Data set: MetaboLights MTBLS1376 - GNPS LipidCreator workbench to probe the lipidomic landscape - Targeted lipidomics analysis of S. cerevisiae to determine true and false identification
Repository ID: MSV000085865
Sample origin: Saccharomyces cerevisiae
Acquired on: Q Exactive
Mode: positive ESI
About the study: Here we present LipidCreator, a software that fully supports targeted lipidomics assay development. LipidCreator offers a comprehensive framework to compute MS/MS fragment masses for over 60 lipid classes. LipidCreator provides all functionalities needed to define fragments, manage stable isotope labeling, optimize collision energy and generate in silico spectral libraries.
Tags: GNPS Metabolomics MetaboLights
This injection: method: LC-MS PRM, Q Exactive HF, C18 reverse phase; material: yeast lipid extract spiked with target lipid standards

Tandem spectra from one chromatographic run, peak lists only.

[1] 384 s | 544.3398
| m/z | rel. int. |
|---|---|
| 52.9534 | 4 |
| 73.9467 | 4 |
| 90.9802 | 5 |
| 105.8983 | 5 |
| 106.9858 | 4 |
| 138.9734 | 4 |
| 144.8573 | 4 |
| 211.7744 | 36 |
| 211.7871 | 100 |
| 289.9790 | 5 |
| 300.9891 | 4 |
| 310.2848 | 4 |
| 310.3103 | 4 |
| 320.2109 | 4 |
| 338.7572 | 5 |
| 396.1712 | 4 |
| 462.0147 | 4 |

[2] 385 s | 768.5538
| m/z | rel. int. |
|---|---|
| 53.9860 | 3 |
| 58.8962 | 3 |
| 79.0971 | 4 |
| 126.9286 | 3 |
| 128.0913 | 3 |
| 200.9711 | 3 |
| 211.9634 | 100 |
| 284.0786 | 4 |
| 376.8480 | 38 |
| 394.8603 | 5 |
| 396.9160 | 4 |
| 399.9557 | 4 |
| 474.8244 | 35 |

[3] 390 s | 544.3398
| m/z | rel. int. |
|---|---|
| 55.0264 | 4 |
| 65.0165 | 3 |
| 67.9614 | 4 |
| 68.0071 | 4 |
| 73.9634 | 5 |
| 74.0085 | 4 |
| 81.9607 | 4 |
| 98.0662 | 4 |
| 128.0252 | 3 |
| 133.1016 | 23 |
| 137.0835 | 4 |
| 190.2204 | 4 |
| 211.7797 | 100 |
| 211.7926 | 14 |
| 213.1491 | 4 |
| 367.4481 | 5 |

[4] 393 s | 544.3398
| m/z | rel. int. |
|---|---|
| 64.9982 | 4 |
| 70.9029 | 5 |
| 133.1013 | 18 |
| 175.1936 | 4 |
| 211.7747 | 32 |
| 211.7872 | 100 |
| 231.1594 | 6 |
| 275.9846 | 4 |
| 356.3134 | 5 |
| 457.1241 | 4 |
| 458.9583 | 5 |
| 508.3571 | 5 |
| 539.8934 | 4 |

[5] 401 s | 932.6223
| m/z | rel. int. |
|---|---|
| 102.0597 | 6 |
| 184.0733 | 8 |
| 211.9545 | 68 |
| 211.9673 | 100 |
| 231.2910 | 6 |
| 498.5396 | 6 |
| 540.7728 | 28 |
| 638.7468 | 26 |
| 886.5333 | 6 |

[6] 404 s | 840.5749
| m/z | rel. int. |
|---|---|
| 58.8890 | 3 |
| 66.9534 | 3 |
| 103.9971 | 3 |
| 188.8779 | 3 |
| 211.9596 | 100 |
| 224.8835 | 4 |
| 227.2746 | 4 |
| 324.3925 | 3 |
| 387.8493 | 3 |
| 531.5283 | 4 |
| 539.7816 | 4 |
| 546.7889 | 32 |
| 644.7679 | 5 |
| 721.2917 | 4 |
| 736.8785 | 3 |

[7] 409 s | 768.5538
| m/z | rel. int. |
|---|---|
| 59.9713 | 3 |
| 92.9148 | 3 |
| 108.1321 | 3 |
| 127.8826 | 4 |
| 211.9613 | 100 |
| 324.7401 | 3 |
| 376.8489 | 21 |
| 383.3273 | 14 |
| 394.8607 | 6 |
| 473.9871 | 3 |
| 474.8272 | 23 |
| 736.6183 | 4 |

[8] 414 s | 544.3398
| m/z | rel. int. |
|---|---|
| 150.0549 | 7 |
| 163.9387 | 6 |
| 211.7749 | 70 |
| 211.7879 | 100 |

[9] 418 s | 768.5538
| m/z | rel. int. |
|---|---|
| 99.1312 | 5 |
| 144.8452 | 3 |
| 211.9520 | 14 |
| 211.9639 | 100 |
| 376.8489 | 22 |
| 394.8602 | 6 |
| 433.9118 | 4 |
| 474.8262 | 25 |
| 491.4119 | 4 |
| 496.7875 | 4 |

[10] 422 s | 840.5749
| m/z | rel. int. |
|---|---|
| 63.0956 | 7 |
| 128.0463 | 7 |
| 136.1461 | 7 |
| 137.8762 | 7 |
| 137.9167 | 6 |
| 176.8711 | 6 |
| 211.9536 | 100 |
| 211.9668 | 89 |
| 323.3249 | 6 |
| 528.7773 | 12 |
| 546.7883 | 88 |
| 626.7534 | 11 |
| 644.7616 | 12 |

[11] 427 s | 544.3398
| m/z | rel. int. |
|---|---|
| 67.9048 | 4 |
| 83.9063 | 4 |
| 108.0376 | 4 |
| 211.7849 | 100 |
| 247.0736 | 4 |
| 255.2093 | 4 |
| 286.0254 | 4 |

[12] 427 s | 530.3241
| m/z | rel. int. |
|---|---|
| 63.0865 | 6 |
| 73.0288 | 5 |
| 89.0603 | 6 |
| 133.0861 | 19 |
| 165.0909 | 7 |
| 211.9582 | 100 |
| 211.9711 | 43 |
| 259.1547 | 6 |
| 272.8214 | 5 |
| 291.2319 | 8 |
| 311.2596 | 10 |
| 359.2062 | 38 |
| 485.3466 | 20 |

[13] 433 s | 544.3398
| m/z | rel. int. |
|---|---|
| 67.9495 | 4 |
| 114.0990 | 4 |
| 114.1036 | 3 |
| 139.1716 | 3 |
| 161.1390 | 3 |
| 211.7849 | 100 |
| 217.1664 | 4 |
| 300.8373 | 3 |
| 302.6856 | 3 |
| 408.1011 | 3 |
| 429.3802 | 4 |
| 463.5657 | 3 |

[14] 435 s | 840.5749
| m/z | rel. int. |
|---|---|
| 62.8888 | 4 |
| 176.1812 | 4 |
| 182.9341 | 5 |
| 184.0736 | 8 |
| 184.9905 | 5 |
| 192.0374 | 4 |
| 211.9527 | 28 |
| 211.9653 | 100 |
| 338.2989 | 5 |
| 528.7771 | 6 |
| 546.7887 | 63 |
| 626.7530 | 6 |
| 644.7636 | 16 |
| 711.4388 | 5 |

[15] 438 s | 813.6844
| m/z | rel. int. |
|---|---|
| 101.1067 | 6 |
| 144.0669 | 6 |
| 184.0736 | 29 |
| 211.9519 | 78 |
| 211.9651 | 100 |
| 241.0999 | 6 |
| 249.9132 | 6 |
| 455.8585 | 7 |
| 501.3732 | 6 |
| 580.8948 | 6 |
| 805.0002 | 7 |

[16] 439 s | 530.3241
| m/z | rel. int. |
|---|---|
| 51.0269 | 3 |
| 62.9993 | 4 |
| 63.0955 | 4 |
| 70.8884 | 3 |
| 73.0290 | 5 |
| 75.9088 | 4 |
| 133.0862 | 4 |
| 165.0917 | 4 |
| 211.9640 | 100 |
| 291.2328 | 4 |
| 335.2010 | 4 |
| 342.9395 | 3 |
| 344.9267 | 4 |
| 356.8677 | 4 |
| 359.2059 | 32 |
| 485.3466 | 21 |
| 495.4409 | 4 |
| 519.6001 | 4 |

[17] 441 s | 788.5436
| m/z | rel. int. |
|---|---|
| 62.0944 | 4 |
| 81.0763 | 4 |
| 184.0736 | 9 |
| 200.8092 | 4 |
| 211.9502 | 25 |
| 211.9628 | 100 |
| 343.8701 | 4 |
| 343.8942 | 5 |
| 344.7692 | 4 |
| 377.9926 | 4 |
| 381.1044 | 4 |

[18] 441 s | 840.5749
| m/z | rel. int. |
|---|---|
| 60.9058 | 6 |
| 76.1019 | 6 |
| 184.0737 | 10 |
| 208.8255 | 7 |
| 399.7070 | 6 |
| 433.3203 | 6 |
| 528.7764 | 25 |
| 546.7886 | 100 |
| 644.7629 | 14 |
| 663.5442 | 7 |
| 698.1837 | 8 |
| 712.4626 | 25 |
| 756.5140 | 8 |
| 791.1256 | 10 |

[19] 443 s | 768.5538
| m/z | rel. int. |
|---|---|
| 54.9469 | 3 |
| 71.9646 | 3 |
| 74.9322 | 4 |
| 139.0508 | 4 |
| 161.1448 | 4 |
| 184.0731 | 4 |
| 211.9584 | 100 |
| 263.0295 | 3 |
| 376.8485 | 32 |
| 474.8266 | 22 |
| 480.9109 | 4 |
| 498.0689 | 4 |
| 540.8900 | 4 |
| 542.0945 | 3 |
| 585.4518 | 13 |
| 709.4418 | 24 |

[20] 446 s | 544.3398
| m/z | rel. int. |
|---|---|
| 162.0315 | 6 |
| 211.7758 | 100 |
| 211.7888 | 80 |
| 411.4850 | 5 |

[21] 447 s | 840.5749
| m/z | rel. int. |
|---|---|
| 74.0520 | 6 |
| 78.0442 | 7 |
| 99.0039 | 6 |
| 184.0738 | 14 |
| 190.8810 | 6 |
| 202.0521 | 7 |
| 211.9525 | 89 |
| 211.9654 | 100 |
| 293.9766 | 6 |
| 377.1455 | 7 |
| 505.2306 | 9 |
| 528.7780 | 29 |
| 546.7875 | 83 |
| 644.7602 | 11 |
| 697.3568 | 7 |

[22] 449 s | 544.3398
| m/z | rel. int. |
|---|---|
| 97.1242 | 4 |
| 115.0870 | 4 |
| 126.8876 | 4 |
| 133.1012 | 4 |
| 150.0552 | 7 |
| 211.7792 | 100 |
| 211.7921 | 18 |
| 288.3356 | 4 |
| 318.1753 | 4 |
| 355.6902 | 4 |
| 525.3974 | 5 |

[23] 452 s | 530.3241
| m/z | rel. int. |
|---|---|
| 63.0651 | 4 |
| 63.0672 | 4 |
| 63.0797 | 4 |
| 73.0289 | 8 |
| 88.0800 | 4 |
| 133.0859 | 5 |
| 162.8257 | 4 |
| 177.1126 | 4 |
| 180.1707 | 3 |
| 211.9656 | 100 |
| 291.2319 | 7 |
| 309.1436 | 4 |
| 329.7065 | 4 |
| 359.2067 | 25 |
| 434.7485 | 4 |
| 485.3470 | 7 |
| 500.9116 | 5 |

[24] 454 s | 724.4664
| m/z | rel. int. |
|---|---|
| 59.0735 | 2 |
| 97.1105 | 2 |
| 184.0733 | 100 |
| 211.9519 | 24 |
| 211.9649 | 35 |
| 222.0890 | 11 |
| 242.1971 | 2 |
| 264.2687 | 4 |
| 494.2912 | 3 |
| 521.2899 | 2 |
| 578.6183 | 3 |
| 626.5007 | 3 |

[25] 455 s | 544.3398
| m/z | rel. int. |
|---|---|
| 57.9489 | 4 |
| 59.9730 | 4 |
| 82.8834 | 5 |
| 145.8180 | 4 |
| 211.7766 | 100 |
| 211.7897 | 35 |
| 244.8111 | 4 |
| 368.3724 | 5 |
| 386.1917 | 5 |
| 392.7222 | 4 |
| 459.7140 | 5 |
| 471.7456 | 5 |
| 474.3323 | 4 |

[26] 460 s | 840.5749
| m/z | rel. int. |
|---|---|
| 81.9614 | 4 |
| 162.8203 | 6 |
| 184.0735 | 10 |
| 211.9556 | 100 |
| 211.9685 | 37 |
| 236.2487 | 5 |
| 460.8815 | 5 |
| 528.7765 | 19 |
| 540.5204 | 5 |
| 546.7884 | 86 |
| 555.3968 | 5 |
| 644.7658 | 18 |
| 742.2746 | 5 |
| 797.0394 | 6 |

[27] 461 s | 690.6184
| m/z | rel. int. |
|---|---|
| 117.9454 | 13 |
| 184.0730 | 100 |
| 185.0770 | 19 |
| 186.7995 | 14 |
| 342.1694 | 15 |
| 521.0646 | 18 |
| 562.4229 | 16 |
| 595.4791 | 14 |
| 625.0663 | 15 |
| 644.8462 | 16 |
| 668.1859 | 15 |

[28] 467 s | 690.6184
| m/z | rel. int. |
|---|---|
| 57.9872 | 26 |
| 82.9014 | 25 |
| 84.8738 | 24 |
| 124.0087 | 28 |
| 126.9173 | 25 |
| 161.9647 | 29 |
| 184.0732 | 100 |
| 185.0776 | 28 |
| 213.8949 | 27 |
| 335.2223 | 28 |
| 355.9972 | 31 |
| 363.1380 | 34 |
| 446.9355 | 27 |
| 514.2673 | 31 |
| 655.8033 | 30 |

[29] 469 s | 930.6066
| m/z | rel. int. |
|---|---|
| 145.0806 | 4 |
| 184.0738 | 28 |
| 211.9230 | 5 |
| 211.9346 | 18 |
| 211.9593 | 100 |
| 211.9695 | 23 |
| 488.8787 | 4 |
| 554.6479 | 4 |

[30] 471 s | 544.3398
| m/z | rel. int. |
|---|---|
| 87.8749 | 4 |
| 211.7831 | 100 |
| 343.8922 | 3 |
| 365.2325 | 4 |
| 387.2733 | 3 |
| 427.3538 | 4 |

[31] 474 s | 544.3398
| m/z | rel. int. |
|---|---|
| 80.9989 | 4 |
| 116.0110 | 17 |
| 150.0552 | 5 |
| 211.7725 | 22 |
| 211.7850 | 100 |
| 229.1437 | 5 |
| 265.0164 | 4 |
| 325.1808 | 4 |
| 325.7894 | 4 |
| 377.3199 | 35 |
| 467.3730 | 9 |
| 526.3687 | 5 |

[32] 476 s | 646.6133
| m/z | rel. int. |
|---|---|
| 184.0733 | 9 |
| 200.2010 | 2 |
| 264.2686 | 80 |
| 265.2720 | 92 |
| 266.2755 | 45 |
| 284.2852 | 2 |
| 435.4392 | 3 |
| 436.4425 | 3 |
| 446.4353 | 8 |
| 447.4390 | 16 |
| 448.4421 | 42 |
| 448.4743 | 3 |
| 450.4572 | 4 |
| 464.4462 | 18 |
| 465.4499 | 39 |
| 466.4528 | 98 |
| 505.3887 | 57 |
| 628.5055 | 100 |

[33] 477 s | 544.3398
| m/z | rel. int. |
|---|---|
| 101.9899 | 4 |
| 116.0109 | 6 |
| 126.9347 | 4 |
| 131.9598 | 4 |
| 183.2183 | 4 |
| 184.0736 | 4 |
| 201.9823 | 4 |
| 211.7773 | 100 |
| 211.7902 | 19 |
| 223.1667 | 4 |
| 279.2903 | 5 |
| 297.3020 | 4 |
| 298.1794 | 5 |
| 305.2463 | 4 |
| 340.1192 | 4 |
| 369.9341 | 4 |
| 377.3202 | 30 |
| 467.3752 | 6 |

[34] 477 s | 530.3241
| m/z | rel. int. |
|---|---|
| 211.9009 | 7 |
| 211.9110 | 14 |
| 211.9254 | 100 |
| 211.9382 | 16 |
| 211.9487 | 22 |
| 211.9579 | 28 |
| 211.9668 | 25 |
| 211.9759 | 15 |
| 229.1436 | 6 |
| 230.1469 | 8 |
| 339.2894 | 5 |
| 340.2923 | 8 |
| 341.2962 | 9 |
| 359.2064 | 20 |
| 379.3973 | 6 |
| 387.3258 | 26 |
| 485.3484 | 8 |
| 495.3957 | 18 |

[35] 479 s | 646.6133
| m/z | rel. int. |
|---|---|
| 68.0118 | 6 |
| 81.9535 | 6 |
| 184.0732 | 9 |
| 264.2685 | 83 |
| 265.2720 | 100 |
| 266.2755 | 51 |
| 327.9772 | 7 |
| 398.0917 | 6 |
| 407.0041 | 7 |
| 446.4340 | 9 |
| 447.4388 | 29 |
| 448.4418 | 48 |
| 464.4453 | 23 |
| 465.4496 | 41 |
| 466.4531 | 94 |
| 505.3892 | 86 |
| 521.8826 | 6 |
| 628.5054 | 85 |

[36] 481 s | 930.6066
| m/z | rel. int. |
|---|---|
| 127.9762 | 5 |
| 184.0736 | 11 |
| 187.1261 | 5 |
| 211.8795 | 5 |
| 211.8986 | 5 |
| 211.9214 | 43 |
| 211.9401 | 29 |
| 211.9430 | 28 |
| 211.9556 | 100 |
| 211.9673 | 49 |
| 216.1050 | 5 |
| 220.8604 | 5 |
| 456.2635 | 6 |
| 465.1674 | 6 |
| 594.6397 | 5 |
| 771.7388 | 7 |
| 852.8191 | 6 |
| 862.5037 | 5 |

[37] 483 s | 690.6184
| m/z | rel. int. |
|---|---|
| 76.0044 | 6 |
| 87.0447 | 5 |
| 211.9199 | 25 |
| 211.9406 | 28 |
| 211.9473 | 33 |
| 211.9593 | 100 |
| 211.9713 | 18 |
| 296.3344 | 4 |
| 323.2538 | 5 |
| 409.0406 | 4 |
| 467.3737 | 5 |

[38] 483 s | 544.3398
| m/z | rel. int. |
|---|---|
| 60.9254 | 6 |
| 128.8298 | 6 |
| 142.1552 | 5 |
| 183.0784 | 6 |
| 200.0728 | 6 |
| 211.7749 | 100 |
| 211.7879 | 73 |
| 301.9593 | 7 |
| 302.0172 | 6 |
| 335.7242 | 5 |
| 406.3097 | 12 |

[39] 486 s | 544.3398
| m/z | rel. int. |
|---|---|
| 108.0532 | 4 |
| 130.0744 | 4 |
| 161.0551 | 4 |
| 211.7771 | 100 |
| 224.9970 | 4 |
| 338.8233 | 4 |
| 406.3103 | 29 |
| 424.3209 | 19 |
| 461.6851 | 4 |
| 519.3013 | 4 |

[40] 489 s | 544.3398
| m/z | rel. int. |
|---|---|
| 66.8878 | 3 |
| 75.0936 | 3 |
| 108.0415 | 4 |
| 125.9927 | 3 |
| 137.9215 | 3 |
| 177.9008 | 4 |
| 207.7832 | 3 |
| 211.7790 | 100 |
| 254.7786 | 3 |
| 262.2389 | 3 |
| 334.2040 | 3 |
| 406.3102 | 30 |
| 424.3193 | 16 |
| 429.3362 | 3 |
| 489.4992 | 3 |
| 513.5099 | 4 |
| 523.9764 | 3 |

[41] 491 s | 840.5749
| m/z | rel. int. |
|---|---|
| 64.9647 | 6 |
| 115.0962 | 6 |
| 170.0575 | 9 |
| 184.0736 | 54 |
| 318.6936 | 7 |
| 528.7761 | 25 |
| 546.7892 | 100 |
| 556.9949 | 8 |
| 644.7653 | 22 |
| 711.8837 | 17 |
| 711.9443 | 10 |
| 840.5710 | 13 |

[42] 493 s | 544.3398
| m/z | rel. int. |
|---|---|
| 60.0729 | 3 |
| 172.2207 | 3 |
| 207.9396 | 3 |
| 211.7799 | 100 |
| 251.9077 | 3 |
| 297.9279 | 3 |
| 323.9557 | 3 |
| 355.0510 | 3 |
| 406.3102 | 27 |
| 424.3210 | 6 |
| 501.8796 | 3 |
| 512.5941 | 3 |

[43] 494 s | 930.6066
| m/z | rel. int. |
|---|---|
| 76.8724 | 5 |
| 77.8967 | 5 |
| 127.9087 | 5 |
| 184.0729 | 8 |
| 211.8994 | 5 |
| 211.9246 | 30 |
| 211.9295 | 34 |
| 211.9515 | 75 |
| 211.9636 | 100 |
| 212.9054 | 6 |
| 222.0883 | 6 |
| 412.6752 | 5 |
| 528.6394 | 7 |
| 601.9292 | 5 |
| 725.0794 | 5 |

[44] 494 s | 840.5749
| m/z | rel. int. |
|---|---|
| 64.0120 | 6 |
| 184.0734 | 61 |
| 262.8787 | 6 |
| 449.1524 | 7 |
| 478.5235 | 7 |
| 528.7778 | 14 |
| 546.7888 | 100 |
| 644.7631 | 13 |
| 712.7604 | 11 |
| 712.8162 | 8 |
| 770.7861 | 7 |
| 840.5699 | 12 |

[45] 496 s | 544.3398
| m/z | rel. int. |
|---|---|
| 50.9598 | 5 |
| 77.8760 | 5 |
| 90.0168 | 5 |
| 211.7738 | 100 |
| 211.7866 | 57 |
| 406.3095 | 30 |
| 424.3205 | 9 |

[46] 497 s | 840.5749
| m/z | rel. int. |
|---|---|
| 131.9306 | 6 |
| 171.1714 | 7 |
| 184.0732 | 74 |
| 205.8214 | 5 |
| 211.9029 | 8 |
| 211.9509 | 97 |
| 211.9637 | 95 |
| 456.4317 | 7 |
| 528.7792 | 29 |
| 546.7886 | 100 |
| 591.0063 | 8 |
| 594.6260 | 6 |
| 624.0630 | 7 |
| 644.7655 | 36 |
| 721.2634 | 7 |
| 840.5762 | 10 |

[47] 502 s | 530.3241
| m/z | rel. int. |
|---|---|
| 50.0577 | 4 |
| 63.0346 | 5 |
| 73.0291 | 6 |
| 77.8829 | 6 |
| 80.9503 | 5 |
| 91.9758 | 5 |
| 107.9681 | 4 |
| 133.0860 | 7 |
| 177.1121 | 6 |
| 186.1499 | 5 |
| 211.9521 | 40 |
| 211.9648 | 100 |
| 215.9776 | 5 |
| 241.8423 | 5 |
| 253.2555 | 6 |
| 291.2330 | 6 |
| 359.2063 | 30 |
| 485.3459 | 10 |

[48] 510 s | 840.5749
| m/z | rel. int. |
|---|---|
| 63.0116 | 4 |
| 63.0457 | 4 |
| 68.0786 | 4 |
| 138.8247 | 4 |
| 149.0630 | 5 |
| 170.0576 | 9 |
| 184.0735 | 83 |
| 211.9495 | 24 |
| 211.9620 | 100 |
| 222.7995 | 5 |
| 528.7782 | 10 |
| 546.7879 | 63 |
| 624.2308 | 5 |
| 626.0775 | 5 |
| 644.7645 | 20 |
| 712.7946 | 4 |
| 775.7058 | 5 |
| 840.5665 | 5 |

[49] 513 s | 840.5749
| m/z | rel. int. |
|---|---|
| 60.0417 | 3 |
| 184.0733 | 100 |
| 235.8311 | 3 |
| 528.7778 | 13 |
| 546.7900 | 56 |
| 644.7642 | 14 |
| 712.6160 | 5 |
| 822.5621 | 5 |
| 840.5738 | 8 |

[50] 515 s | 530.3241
| m/z | rel. int. |
|---|---|
| 63.0693 | 4 |
| 73.0291 | 5 |
| 133.0862 | 6 |
| 143.9613 | 4 |
| 167.2085 | 4 |
| 192.2302 | 4 |
| 211.9194 | 5 |
| 211.9342 | 4 |
| 211.9580 | 100 |
| 211.9706 | 42 |
| 291.2325 | 6 |
| 343.7163 | 4 |
| 359.2060 | 32 |
| 419.2263 | 5 |
| 449.0161 | 4 |
| 458.2755 | 4 |
| 485.3464 | 20 |
| 495.4416 | 6 |

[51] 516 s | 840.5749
| m/z | rel. int. |
|---|---|
| 152.8161 | 4 |
| 184.0733 | 100 |
| 352.8257 | 4 |
| 419.8006 | 4 |
| 453.1413 | 4 |
| 470.0948 | 5 |
| 470.3428 | 5 |
| 474.7991 | 4 |
| 523.4093 | 4 |
| 528.7789 | 6 |
| 546.7883 | 68 |
| 644.7632 | 25 |
| 712.1001 | 12 |
| 712.1606 | 6 |
| 840.5726 | 6 |

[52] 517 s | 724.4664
| m/z | rel. int. |
|---|---|
| 72.8751 | 5 |
| 77.9748 | 5 |
| 184.0732 | 32 |
| 187.9320 | 5 |
| 211.9174 | 9 |
| 211.9200 | 14 |
| 211.9404 | 20 |
| 211.9480 | 33 |
| 211.9598 | 100 |
| 242.1322 | 5 |
| 264.2686 | 20 |
| 273.7770 | 4 |
| 288.7166 | 5 |
| 350.7794 | 4 |
| 460.8449 | 5 |
| 464.4451 | 19 |
| 573.3893 | 5 |
| 626.4972 | 19 |

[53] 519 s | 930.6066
| m/z | rel. int. |
|---|---|
| 100.9959 | 5 |
| 154.1503 | 5 |
| 192.2236 | 5 |
| 211.9112 | 27 |
| 211.9339 | 30 |
| 211.9552 | 100 |
| 211.9671 | 50 |
| 326.8132 | 6 |

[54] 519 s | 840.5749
| m/z | rel. int. |
|---|---|
| 132.1245 | 6 |
| 184.0732 | 81 |
| 254.2332 | 5 |
| 330.3697 | 6 |
| 384.9069 | 6 |
| 528.7775 | 25 |
| 546.7889 | 100 |
| 626.7526 | 9 |
| 644.7637 | 30 |
| 676.8184 | 6 |
| 712.7568 | 21 |
| 812.0112 | 7 |

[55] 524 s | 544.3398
| m/z | rel. int. |
|---|---|
| 173.0816 | 3 |
| 211.7768 | 100 |
| 211.7894 | 17 |
| 259.9602 | 4 |
| 261.9948 | 4 |
| 349.7834 | 4 |

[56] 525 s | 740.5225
| m/z | rel. int. |
|---|---|
| 211.9336 | 8 |
| 211.9470 | 16 |
| 211.9568 | 100 |
| 396.3372 | 4 |
| 616.8009 | 4 |

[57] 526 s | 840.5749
| m/z | rel. int. |
|---|---|
| 59.9170 | 6 |
| 65.0067 | 6 |
| 65.0274 | 6 |
| 170.0576 | 14 |
| 184.0736 | 40 |
| 198.9311 | 6 |
| 299.9971 | 6 |
| 308.6771 | 6 |
| 503.8594 | 6 |
| 528.7769 | 25 |
| 540.2245 | 7 |
| 546.7883 | 100 |
| 580.6239 | 6 |
| 626.7552 | 11 |
| 644.7638 | 28 |
| 712.6608 | 16 |
| 712.7253 | 7 |
| 742.6882 | 6 |

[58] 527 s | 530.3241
| m/z | rel. int. |
|---|---|
| 89.0603 | 5 |
| 133.0860 | 6 |
| 177.1127 | 5 |
| 179.9435 | 3 |
| 211.9303 | 5 |
| 211.9599 | 100 |
| 215.1891 | 4 |
| 291.2322 | 7 |
| 297.9316 | 3 |
| 313.2749 | 4 |
| 348.3746 | 4 |
| 359.2066 | 19 |
| 373.3604 | 4 |
| 433.8018 | 5 |
| 454.3350 | 3 |
| 485.3456 | 6 |

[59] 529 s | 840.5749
| m/z | rel. int. |
|---|---|
| 64.9583 | 7 |
| 65.0205 | 8 |
| 77.0532 | 6 |
| 87.0458 | 6 |
| 89.1148 | 6 |
| 170.7902 | 7 |
| 184.0733 | 38 |
| 197.2369 | 7 |
| 329.1763 | 6 |
| 528.7770 | 15 |
| 536.5046 | 9 |
| 538.5819 | 6 |
| 546.7883 | 100 |
| 644.7655 | 14 |
| 712.4599 | 12 |

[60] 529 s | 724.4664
| m/z | rel. int. |
|---|---|
| 61.9320 | 4 |
| 62.9952 | 5 |
| 103.1084 | 4 |
| 106.8758 | 4 |
| 140.8863 | 4 |
| 184.0733 | 6 |
| 206.2594 | 4 |
| 211.9144 | 4 |
| 211.9529 | 100 |
| 211.9655 | 40 |
| 227.7430 | 4 |
| 399.8400 | 4 |
| 464.4472 | 6 |
| 626.4982 | 17 |
| 645.1539 | 5 |
